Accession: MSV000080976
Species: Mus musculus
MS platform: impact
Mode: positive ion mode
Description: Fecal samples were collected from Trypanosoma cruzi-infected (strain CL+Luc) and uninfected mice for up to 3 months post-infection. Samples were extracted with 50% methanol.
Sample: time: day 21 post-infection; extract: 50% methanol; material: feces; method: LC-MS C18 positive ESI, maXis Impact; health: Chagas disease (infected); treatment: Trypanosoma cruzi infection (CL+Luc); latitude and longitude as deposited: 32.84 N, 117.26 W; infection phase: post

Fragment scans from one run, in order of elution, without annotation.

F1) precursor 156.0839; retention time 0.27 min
81.0514 ... 101 | 82.0588 ... 276 | 83.0664 ... 444 | 93.0504 ... 329 | 95.0660 ... 56 | 110.0765 ... 999 | 111.0779 ... 49

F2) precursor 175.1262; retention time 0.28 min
70.0717 ... 999 | 98.0653 ... 69 | 101.0134 ... 50 | 113.0764 ... 199 | 116.0762 ... 200 | 119.0255 ... 71 | 130.1016 ... 77 | 143.0255 ... 77 | 159.0821 ... 46 | 161.0349 ... 62

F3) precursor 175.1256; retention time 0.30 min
68.0553 ... 45 | 70.0713 ... 999 | 84.9657 ... 92 | 86.9990 ... 71 | 98.0654 ... 122 | 98.9833 ... 52 | 101.0147 ... 108 | 105.0076 ... 57 | 113.0145 ... 55 | 113.0763 ... 270 | 114.0589 ... 69 | 116.0744 ... 110 | 119.0244 ... 105 | 130.1030 ... 195 | 131.0223 ... 76 | 143.0238 ... 69 | 149.0325 ... 57 | 155.0269 ... 45 | 158.1010 ... 54 | 159.0810 ... 50 | 160.0502 ... 41 | 173.0322 ... 72

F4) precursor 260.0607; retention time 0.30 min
84.0863 ... 161 | 84.9644 ... 183 | 101.0139 ... 218 | 119.0235 ... 447 | 129.0081 ... 819 | 131.0228 ... 199 | 142.9546 ... 120 | 143.0230 ... 274 | 147.0188 ... 999 | 149.0173 ... 138 | 155.0240 ... 182 | 159.0190 ... 249 | 160.9654 ... 114 | 161.0338 ... 343 | 163.0007 ... 142 | 164.9969 ... 168 | 173.0356 ... 215 | 190.9942 ... 386 | 192.9918 ... 170 | 206.9715 ... 199 | 219.0384 ... 145 | 220.9868 ... 191

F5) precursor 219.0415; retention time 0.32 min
84.9656 ... 179 | 101.0138 ... 726 | 103.0114 ... 101 | 111.0098 ... 105 | 113.0131 ... 174 | 119.0241 ... 904 | 120.0244 ... 86 | 121.0219 ... 97 | 129.0086 ... 810 | 131.0229 ... 338 | 137.0342 ... 193 | 143.0238 ... 333 | 147.0187 ... 999 | 148.0201 ... 116 | 149.0167 ... 119 | 149.0323 ... 102 | 155.0239 ... 87 | 159.0195 ... 107 | 161.0350 ... 259 | 162.9983 ... 137 | 173.0342 ... 121 | 190.9928 ... 108

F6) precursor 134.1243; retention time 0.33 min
58.0739 ... 72 | 70.0713 ... 116 | 74.0295 ... 59 | 86.1020 ... 127 | 86.9992 ... 54 | 91.0611 ... 51 | 98.9800 ... 47 | 102.0972 ... 999 | 103.0996 ... 73 | 115.0285 ... 41 | 119.0416 ... 45 | 131.0246 ... 49 | 134.1227 ... 84

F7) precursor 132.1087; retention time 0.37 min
69.0771 ... 183 | 70.0721 ... 49 | 84.0856 ... 202 | 84.9649 ... 83 | 86.1018 ... 999 | 87.1058 ... 94 | 88.9566 ... 52 | 88.9951 ... 64 | 98.9800 ... 53 | 102.0970 ... 227 | 132.1069 ... 43

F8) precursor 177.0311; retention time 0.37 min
68.9875 ... 100 | 70.0718 ... 897 | 84.9656 ... 999 | 86.9982 ... 232 | 88.9561 ... 62 | 98.0654 ... 154 | 98.9817 ... 166 | 100.9959 ... 123 | 102.9773 ... 140 | 105.0101 ... 109 | 112.9968 ... 87 | 113.0123 ... 264 | 113.0751 ... 282 | 116.0739 ... 87 | 116.9930 ... 60 | 123.0179 ... 103 | 128.9901 ... 98 | 130.1014 ... 105 | 131.0238 ... 433 | 147.0010 ... 74 | 149.0340 ... 210 | 150.0340 ... 59

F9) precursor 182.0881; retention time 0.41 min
91.0601 ... 999 | 92.0626 ... 67 | 95.0547 ... 464 | 105.0507 ... 145 | 107.0545 ... 152 | 118.0696 ... 100 | 119.0542 ... 596 | 123.0490 ... 546 | 124.0513 ... 49 | 131.0247 ... 106 | 136.0804 ... 776 | 147.0502 ... 87 | 149.0336 ... 70

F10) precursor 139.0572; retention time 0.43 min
77.0452 ... 123 | 81.0521 ... 72 | 91.0601 ... 227 | 92.0620 ... 42 | 93.0500 ... 999 | 94.0536 ... 106 | 95.0552 ... 189 | 97.0434 ... 53 | 103.0597 ... 515 | 104.0629 ... 41 | 105.0493 ... 364 | 110.0400 ... 139 | 119.0399 ... 123 | 121.0449 ... 536 | 121.0696 ... 283 | 122.0736 ... 44 | 137.0505 ... 261 | 139.0550 ... 174

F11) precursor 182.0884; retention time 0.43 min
91.0598 ... 999 | 92.0622 ... 63 | 95.0546 ... 414 | 103.0596 ... 57 | 105.0497 ... 129 | 107.0544 ... 151 | 109.0699 ... 54 | 118.0702 ... 80 | 119.0541 ... 614 | 123.0492 ... 463 | 124.0514 ... 53 | 131.0244 ... 89 | 136.0804 ... 737 | 137.0837 ... 45 | 147.0493 ... 84 | 149.0348 ... 55

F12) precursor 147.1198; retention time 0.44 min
61.0184 ... 58 | 84.0507 ... 955 | 84.0871 ... 999 | 85.0333 ... 57 | 85.0707 ... 58 | 85.0920 ... 171 | 91.0589 ... 87 | 100.1178 ... 188 | 102.0616 ... 80 | 119.0545 ... 68 | 130.0941 ... 51

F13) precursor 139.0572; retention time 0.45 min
66.0417 ... 55 | 77.0441 ... 218 | 91.0600 ... 241 | 93.0502 ... 999 | 93.0761 ... 113 | 94.0499 ... 60 | 95.0584 ... 169 | 103.0599 ... 438 | 104.0630 ... 53 | 105.0501 ... 565 | 110.0400 ... 147 | 119.0395 ... 149 | 121.0446 ... 589 | 121.0699 ... 350 | 137.0503 ... 246 | 139.0555 ... 182

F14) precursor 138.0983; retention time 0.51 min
77.0447 ... 379 | 91.0597 ... 678 | 92.0303 ... 58 | 92.0641 ... 65 | 93.0511 ... 171 | 93.0754 ... 200 | 94.0476 ... 58 | 95.0553 ... 414 | 103.0594 ... 999 | 104.0632 ... 108 | 105.0497 ... 988 | 106.0532 ... 73 | 107.0531 ... 43 | 110.0403 ... 251 | 119.0402 ... 306 | 121.0457 ... 87 | 121.0699 ... 602 | 122.0732 ... 71

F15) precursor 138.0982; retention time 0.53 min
77.0448 ... 424 | 91.0597 ... 555 | 92.0614 ... 46 | 93.0506 ... 117 | 93.0755 ... 145 | 94.0464 ... 117 | 95.0545 ... 360 | 103.0595 ... 999 | 104.0629 ... 66 | 105.0499 ... 783 | 106.0539 ... 59 | 107.0540 ... 43 | 110.0396 ... 200 | 119.0395 ... 143 | 121.0454 ... 91 | 121.0696 ... 568

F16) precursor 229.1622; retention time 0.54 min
70.0726 ... 232 | 84.0858 ... 74 | 86.9989 ... 58 | 99.0002 ... 71 | 100.0819 ... 339 | 114.0591 ... 72 | 114.0969 ... 85 | 116.0763 ... 154 | 117.0061 ... 52 | 124.0840 ... 58 | 125.0753 ... 60 | 131.0253 ... 59 | 142.0914 ... 956 | 149.1103 ... 53 | 159.0156 ... 69 | 170.0830 ... 72 | 177.0284 ... 53 | 187.0140 ... 144 | 196.0653 ... 137 | 205.0227 ... 132 | 227.1433 ... 129 | 229.1589 ... 999

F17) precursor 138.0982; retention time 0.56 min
77.0447 ... 390 | 78.0515 ... 56 | 91.0599 ... 638 | 92.0642 ... 58 | 93.0503 ... 82 | 93.0755 ... 185 | 94.0468 ... 58 | 95.0547 ... 307 | 102.0538 ... 45 | 103.0597 ... 999 | 104.0625 ... 63 | 105.0499 ... 887 | 106.0499 ... 43 | 110.0404 ... 62 | 119.0404 ... 104 | 121.0700 ... 593 | 122.0737 ... 55

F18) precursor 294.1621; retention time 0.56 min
84.0863 ... 90 | 86.1027 ... 292 | 88.0452 ... 264 | 97.0345 ... 102 | 102.0968 ... 81 | 112.0466 ... 162 | 128.1124 ... 117 | 132.1062 ... 295 | 138.0602 ... 185 | 140.1114 ... 79 | 143.0225 ... 77 | 143.0621 ... 107 | 144.0707 ... 173 | 144.1052 ... 149 | 161.0379 ... 79 | 161.0723 ... 143 | 170.1230 ... 128 | 212.1329 ... 243 | 230.1424 ... 999 | 231.1478 ... 101 | 258.1393 ... 297 | 276.1488 ... 252

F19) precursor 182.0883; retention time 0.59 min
91.0597 ... 999 | 92.0635 ... 54 | 95.0546 ... 408 | 105.0497 ... 137 | 107.0544 ... 198 | 109.0707 ... 61 | 118.0695 ... 69 | 119.0540 ... 586 | 120.0577 ... 47 | 123.0492 ... 444 | 136.0802 ... 632 | 147.0499 ... 50

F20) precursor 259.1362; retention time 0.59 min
70.0734 ... 57 | 82.0721 ... 63 | 84.0485 ... 58 | 84.0864 ... 999 | 86.1021 ... 454 | 98.9814 ... 66 | 101.0091 ... 56 | 114.0588 ... 85 | 119.0239 ... 83 | 129.0080 ... 107 | 130.0906 ... 82 | 132.1056 ... 519 | 142.0551 ... 135 | 143.0258 ... 139 | 147.0193 ... 71 | 168.1028 ... 162 | 170.0846 ... 313 | 195.1181 ... 668 | 213.1268 ... 415 | 224.0854 ... 89 | 229.0473 ... 72 | 259.1327 ... 93

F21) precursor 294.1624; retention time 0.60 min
84.0510 ... 76 | 84.0877 ... 87 | 86.1019 ... 346 | 88.0449 ... 107 | 98.1008 ... 121 | 121.0689 ... 81 | 126.0595 ... 78 | 127.0439 ... 116 | 128.1111 ... 178 | 132.1078 ... 322 | 138.0590 ... 210 | 143.0627 ... 90 | 144.0725 ... 115 | 144.1070 ... 172 | 161.0348 ... 98 | 161.0708 ... 253 | 162.0591 ... 80 | 186.0498 ... 119 | 212.1317 ... 258 | 230.1419 ... 999 | 258.1364 ... 330 | 276.1473 ... 310

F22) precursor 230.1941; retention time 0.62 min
70.0710 ... 213 | 84.0492 ... 54 | 84.0849 ... 45 | 86.1028 ... 49 | 96.0882 ... 61 | 98.0661 ... 63 | 99.0344 ... 48 | 100.0811 ... 999 | 114.0608 ... 62 | 114.0968 ... 135 | 116.0757 ... 63 | 119.0253 ... 47 | 142.0910 ... 582 | 143.0922 ... 74 | 145.0229 ... 49 | 161.0353 ... 74 | 171.0809 ... 44 | 171.1495 ... 44 | 196.0634 ... 51 | 213.1624 ... 49 | 230.1959 ... 40

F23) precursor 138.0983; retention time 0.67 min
77.0448 ... 440 | 78.0485 ... 42 | 91.0597 ... 561 | 92.0629 ... 47 | 93.0755 ... 231 | 95.0544 ... 353 | 102.0513 ... 49 | 103.0596 ... 945 | 104.0630 ... 95 | 105.0497 ... 999 | 106.0525 ... 61 | 121.0452 ... 43 | 121.0698 ... 671 | 122.0740 ... 48

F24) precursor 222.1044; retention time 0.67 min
96.0505 ... 89 | 98.0656 ... 48 | 106.0713 ... 56 | 116.0549 ... 112 | 126.0584 ... 85 | 130.0709 ... 95 | 132.0496 ... 51 | 134.0645 ... 306 | 138.0595 ... 283 | 144.0495 ... 219 | 144.0689 ... 215 | 158.0652 ... 50 | 162.0595 ... 999 | 164.0415 ... 68

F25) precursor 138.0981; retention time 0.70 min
77.0441 ... 367 | 78.0498 ... 44 | 91.0599 ... 594 | 92.0630 ... 42 | 93.0512 ... 90 | 93.0757 ... 142 | 94.0462 ... 42 | 95.0550 ... 323 | 102.0519 ... 60 | 103.0593 ... 999 | 104.0629 ... 95 | 105.0497 ... 879 | 106.0522 ... 49 | 110.0402 ... 42 | 119.0504 ... 47 | 121.0699 ... 655 | 122.0731 ... 51

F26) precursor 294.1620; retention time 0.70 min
86.1035 ... 85 | 88.0459 ... 91 | 97.0335 ... 83 | 112.0437 ... 72 | 128.1119 ... 120 | 132.1085 ... 127 | 138.0598 ... 200 | 143.0634 ... 131 | 144.0711 ... 78 | 144.1074 ... 99 | 161.0718 ... 216 | 162.0594 ... 89 | 170.1208 ... 78 | 196.0513 ... 73 | 212.1325 ... 310 | 222.0305 ... 122 | 230.1423 ... 999 | 231.1458 ... 79 | 240.0402 ... 68 | 250.0247 ... 78 | 258.1367 ... 375 | 276.1480 ... 211

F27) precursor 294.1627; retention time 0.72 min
85.0335 ... 68 | 86.1020 ... 120 | 88.0451 ... 165 | 98.1018 ... 92 | 112.0444 ... 86 | 126.0614 ... 64 | 128.1113 ... 81 | 132.1076 ... 101 | 138.0598 ... 231 | 143.0639 ... 91 | 144.0703 ... 109 | 144.1071 ... 134 | 161.0726 ... 160 | 170.1224 ... 75 | 212.1330 ... 310 | 222.0293 ... 85 | 230.1429 ... 999 | 231.1458 ... 78 | 236.0438 ... 58 | 250.0255 ... 66 | 258.1380 ... 413 | 276.1491 ... 238

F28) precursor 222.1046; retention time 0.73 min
96.0497 ... 42 | 106.0708 ... 43 | 116.0544 ... 166 | 126.0602 ... 75 | 130.0684 ... 80 | 132.0494 ... 73 | 134.0648 ... 195 | 138.0605 ... 238 | 144.0500 ... 145 | 144.0697 ... 118 | 157.0787 ... 41 | 158.0641 ... 46 | 162.0598 ... 999 | 164.0377 ... 68

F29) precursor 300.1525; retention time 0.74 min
70.0725 ... 69 | 110.0763 ... 45 | 116.0747 ... 95 | 118.0928 ... 104 | 120.0716 ... 47 | 121.0697 ... 999 | 122.0743 ... 107 | 128.0772 ... 61 | 136.0802 ... 53 | 138.0605 ... 43 | 145.0718 ... 44 | 150.0958 ... 89 | 162.0599 ... 198 | 163.0623 ... 74 | 184.0661 ... 72 | 264.1282 ... 63 | 282.1378 ... 234 | 283.1398 ... 50 | 298.1421 ... 51

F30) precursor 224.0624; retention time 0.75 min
116.0551 ... 149 | 134.0646 ... 226 | 138.0601 ... 87 | 144.0504 ... 221 | 162.0598 ... 999 | 163.0622 ... 58 | 164.0381 ... 66

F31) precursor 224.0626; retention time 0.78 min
116.0540 ... 150 | 134.0648 ... 192 | 138.0597 ... 76 | 144.0486 ... 175 | 162.0595 ... 999 | 163.0628 ... 61 | 164.0376 ... 66

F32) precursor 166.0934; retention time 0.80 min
91.0598 ... 70 | 93.0753 ... 58 | 103.0595 ... 745 | 104.0626 ... 48 | 105.0502 ... 104 | 120.0856 ... 999 | 121.0890 ... 69

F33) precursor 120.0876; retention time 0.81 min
77.0449 ... 295 | 91.0596 ... 549 | 92.0644 ... 52 | 95.0546 ... 310 | 103.0594 ... 999 | 104.0614 ... 86 | 105.0495 ... 594 | 106.0531 ... 76 | 118.0703 ... 116 | 120.0852 ... 162

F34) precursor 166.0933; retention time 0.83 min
77.0450 ... 46 | 79.0604 ... 45 | 91.0599 ... 77 | 93.0754 ... 61 | 103.0596 ... 796 | 104.0629 ... 54 | 105.0500 ... 118 | 120.0858 ... 999 | 121.0891 ... 70

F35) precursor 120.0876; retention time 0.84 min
77.0447 ... 338 | 91.0599 ... 512 | 92.0626 ... 58 | 95.0544 ... 333 | 102.0520 ... 77 | 103.0592 ... 999 | 104.0621 ... 73 | 105.0500 ... 736 | 106.0513 ... 45 | 118.0701 ... 81 | 120.0849 ... 159

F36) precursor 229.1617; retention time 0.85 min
70.0716 ... 148 | 96.0845 ... 57 | 114.0602 ... 116 | 114.0982 ... 91 | 142.0913 ... 999 | 143.0925 ... 54 | 162.0591 ... 44 | 170.0866 ... 80 | 229.1589 ... 903

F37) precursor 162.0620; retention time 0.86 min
77.0444 ... 87 | 79.0604 ... 164 | 89.0442 ... 501 | 91.0602 ... 219 | 95.0530 ... 103 | 103.0597 ... 762 | 104.0562 ... 144 | 105.0513 ... 262 | 106.0703 ... 171 | 107.0552 ... 403 | 115.0455 ... 45 | 115.0571 ... 56 | 116.0542 ... 999 | 117.0593 ... 156 | 119.0817 ... 53 | 120.0852 ... 753 | 130.0766 ... 47 | 133.0563 ... 168 | 134.0651 ... 402 | 144.0518 ... 449 | 162.0588 ... 470

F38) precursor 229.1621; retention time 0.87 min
70.0715 ... 277 | 84.0878 ... 72 | 96.0860 ... 46 | 98.0638 ... 43 | 110.0748 ... 56 | 114.0599 ... 114 | 142.0910 ... 999 | 170.0877 ... 58

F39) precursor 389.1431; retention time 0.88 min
103.0596 ... 44 | 120.0857 ... 999 | 121.0894 ... 108 | 138.0595 ... 44 | 149.0642 ... 59 | 162.0597 ... 88 | 166.0908 ... 638 | 167.0941 ... 75

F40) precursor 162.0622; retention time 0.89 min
77.0452 ... 145 | 79.0596 ... 189 | 89.0448 ... 478 | 91.0604 ... 248 | 93.0747 ... 107 | 95.0551 ... 164 | 103.0596 ... 757 | 105.0499 ... 323 | 106.0717 ... 121 | 107.0547 ... 280 | 109.0283 ... 111 | 116.0547 ... 999 | 117.0399 ... 71 | 117.0616 ... 207 | 118.0685 ... 56 | 120.0849 ... 734 | 132.0493 ... 58 | 133.0580 ... 199 | 134.0633 ... 411 | 144.0514 ... 351 | 160.0803 ... 85 | 162.0592 ... 416

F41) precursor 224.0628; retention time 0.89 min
106.0704 ... 43 | 116.0545 ... 139 | 134.0647 ... 218 | 144.0494 ... 198 | 162.0595 ... 999 | 163.0635 ... 69 | 164.0388 ... 75

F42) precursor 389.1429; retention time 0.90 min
120.0859 ... 999 | 121.0888 ... 110 | 131.0540 ... 46 | 149.0648 ... 54 | 162.0597 ... 100 | 166.0907 ... 648 | 167.0943 ... 59

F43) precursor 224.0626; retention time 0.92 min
116.0539 ... 114 | 134.0649 ... 231 | 144.0493 ... 180 | 162.0594 ... 999 | 163.0626 ... 64 | 164.0385 ... 79

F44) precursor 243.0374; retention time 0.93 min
84.0855 ... 80 | 116.0541 ... 59 | 120.0864 ... 213 | 127.0543 ... 88 | 133.0591 ... 61 | 134.0653 ... 155 | 144.0492 ... 120 | 162.0596 ... 999 | 163.0623 ... 123 | 172.0116 ... 47 | 185.0455 ... 53 | 188.0396 ... 65 | 190.0237 ... 114 | 200.0043 ... 49 | 208.0339 ... 159 | 218.0136 ... 69 | 219.9970 ... 46 | 226.0448 ... 71 | 236.0264 ... 92 | 238.0066 ... 41 | 241.1599 ... 99

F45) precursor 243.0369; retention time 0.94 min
116.0543 ... 73 | 120.0846 ... 163 | 134.0646 ... 248 | 135.0663 ... 51 | 144.0509 ... 75 | 151.0628 ... 67 | 162.0600 ... 999 | 163.0624 ... 127 | 164.0376 ... 49 | 166.0925 ... 42 | 172.0131 ... 74 | 185.0453 ... 48 | 190.0206 ... 85 | 199.9967 ... 47 | 208.0323 ... 146 | 218.0193 ... 43 | 219.9952 ... 44 | 226.0445 ... 43 | 236.0282 ... 53 | 238.0074 ... 47 | 241.1608 ... 122

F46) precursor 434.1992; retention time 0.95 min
70.0709 ... 237 | 84.0870 ... 249 | 110.0748 ... 193 | 116.0757 ... 312 | 120.0850 ... 999 | 127.0917 ... 615 | 138.0599 ... 262 | 152.0612 ... 232 | 159.0629 ... 305 | 166.0913 ... 631 | 169.1009 ... 934 | 183.1157 ... 206 | 201.0731 ... 999 | 240.1734 ... 359 | 246.0354 ... 253 | 257.2040 ... 210 | 272.1440 ... 272 | 282.1387 ... 218 | 306.1360 ... 226 | 323.1624 ... 422 | 392.1776 ... 509 | 416.1837 ... 476

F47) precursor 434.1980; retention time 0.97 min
110.0770 ... 92 | 112.0454 ... 90 | 120.0860 ... 235 | 126.0612 ... 91 | 127.0899 ... 148 | 159.0636 ... 81 | 162.0598 ... 131 | 166.0894 ... 211 | 167.0963 ... 104 | 169.1007 ... 581 | 173.0962 ... 80 | 201.0732 ... 278 | 202.0771 ... 81 | 240.1727 ... 129 | 257.1974 ... 83 | 272.1487 ... 155 | 304.1149 ... 84 | 323.1599 ... 123 | 374.1743 ... 84 | 392.1818 ... 181 | 416.1799 ... 93 | 434.1917 ... 999

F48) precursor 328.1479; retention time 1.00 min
120.0858 ... 999 | 132.0858 ... 84 | 149.0634 ... 62 | 161.0738 ... 46 | 166.0908 ... 516 | 246.1159 ... 49 | 264.1283 ... 120 | 292.1207 ... 77 | 310.1325 ... 55

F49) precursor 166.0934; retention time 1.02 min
77.0448 ... 47 | 79.0603 ... 48 | 91.0598 ... 84 | 93.0756 ... 69 | 95.0545 ... 41 | 103.0595 ... 785 | 104.0629 ... 48 | 105.0498 ... 118 | 120.0857 ... 999 | 121.0888 ... 66

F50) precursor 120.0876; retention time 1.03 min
77.0451 ... 260 | 91.0599 ... 420 | 92.0647 ... 52 | 95.0542 ... 298 | 102.0509 ... 77 | 103.0592 ... 999 | 104.0627 ... 110 | 105.0501 ... 803 | 106.0540 ... 65 | 118.0704 ... 78 | 120.0854 ... 212

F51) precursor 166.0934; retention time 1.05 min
77.0447 ... 48 | 79.0601 ... 46 | 91.0597 ... 78 | 93.0752 ... 63 | 103.0593 ... 768 | 104.0627 ... 50 | 105.0498 ... 120 | 120.0855 ... 999 | 121.0891 ... 69

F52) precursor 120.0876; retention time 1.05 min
77.0448 ... 357 | 91.0596 ... 416 | 92.0645 ... 44 | 95.0545 ... 310 | 102.0509 ... 120 | 103.0591 ... 999 | 104.0621 ... 140 | 105.0495 ... 808 | 106.0513 ... 63 | 118.0703 ... 89 | 120.0856 ... 190

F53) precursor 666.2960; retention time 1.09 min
116.0732 ... 64 | 126.0606 ... 72 | 128.0744 ... 181 | 138.0605 ... 242 | 144.0686 ... 130 | 166.0935 ... 119 | 168.0677 ... 146 | 173.0962 ... 81 | 174.0773 ... 53 | 186.0782 ... 157 | 191.1065 ... 723 | 192.1094 ... 63 | 204.0896 ... 117 | 257.1156 ... 184 | 301.1424 ... 171 | 302.1397 ... 89 | 320.1473 ... 839 | 321.1505 ... 179 | 463.2058 ... 999 | 464.2088 ... 333 | 648.2718 ... 162 | 649.2852 ... 80

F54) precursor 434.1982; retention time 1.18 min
127.0908 ... 394 | 129.1439 ... 118 | 151.0901 ... 170 | 159.0633 ... 206 | 169.1013 ... 999 | 183.1169 ... 127 | 201.0732 ... 868 | 235.0615 ... 161 | 240.1740 ... 257 | 257.2012 ... 209 | 272.1446 ... 264 | 289.1711 ... 188 | 304.1192 ... 136 | 306.1309 ... 174 | 308.2126 ... 111 | 323.1605 ... 423 | 374.1703 ... 187 | 375.1583 ... 109 | 392.1802 ... 686 | 393.1831 ... 119 | 416.1819 ... 262 | 417.1648 ... 141

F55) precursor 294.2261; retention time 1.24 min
72.0869 ... 121 | 84.0884 ... 48 | 102.0962 ... 173 | 107.0552 ... 335 | 114.0730 ... 74 | 120.0868 ... 119 | 136.0806 ... 77 | 146.0654 ... 105 | 178.0906 ... 51 | 206.1221 ... 999 | 207.1235 ... 142 | 277.1937 ... 115

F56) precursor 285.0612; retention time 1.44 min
84.0891 ... 58 | 118.0697 ... 157 | 132.0873 ... 171 | 137.0492 ... 52 | 143.0752 ... 49 | 144.0856 ... 218 | 146.0653 ... 875 | 147.0690 ... 49 | 159.0957 ... 45 | 170.0681 ... 97 | 188.0755 ... 999 | 189.0793 ... 66 | 215.1446 ... 56

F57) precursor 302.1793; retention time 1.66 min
70.0719 ... 434 | 71.0734 ... 66 | 86.1013 ... 52 | 107.0649 ... 136 | 108.0733 ... 154 | 110.0743 ... 57 | 130.0901 ... 51 | 157.1012 ... 242 | 169.1371 ... 138 | 185.0887 ... 454 | 186.0510 ... 50 | 186.0942 ... 999 | 187.0984 ... 67 | 188.0757 ... 87 | 204.0375 ... 104 | 215.1440 ... 619 | 219.0447 ... 87 | 221.0629 ... 549 | 223.0587 ... 285

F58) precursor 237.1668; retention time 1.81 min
72.0867 ... 118 | 86.1018 ... 50 | 107.0546 ... 999 | 108.0552 ... 55 | 110.0280 ... 53 | 185.0882 ... 51 | 186.9335 ... 63 | 194.9879 ... 67 | 201.9251 ... 53 | 220.1363 ... 116 | 234.9586 ... 66

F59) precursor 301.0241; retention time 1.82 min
70.0721 ... 53 | 84.0870 ... 66 | 107.0639 ... 112 | 108.0731 ... 221 | 109.0764 ... 46 | 142.0540 ... 62 | 164.0342 ... 54 | 169.0642 ... 50 | 185.0847 ... 386 | 186.0946 ... 999 | 187.0954 ... 114 | 194.9903 ... 65 | 204.0370 ... 145 | 215.1429 ... 68 | 219.0460 ... 49 | 221.0620 ... 565 | 222.0643 ... 46 | 223.0613 ... 148

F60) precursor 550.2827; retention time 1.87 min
84.0507 ... 65 | 86.1023 ... 89 | 126.0598 ... 608 | 138.0591 ... 156 | 141.1068 ... 116 | 155.1232 ... 150 | 168.0701 ... 60 | 183.1161 ... 110 | 200.1437 ... 999 | 201.1462 ... 115 | 204.0899 ... 192 | 228.1382 ... 461 | 233.1541 ... 81 | 271.1341 ... 104 | 283.1795 ... 62 | 302.1721 ... 47 | 313.1452 ... 177 | 316.9719 ... 50 | 330.1694 ... 54 | 347.1980 ... 47 | 403.2175 ... 57
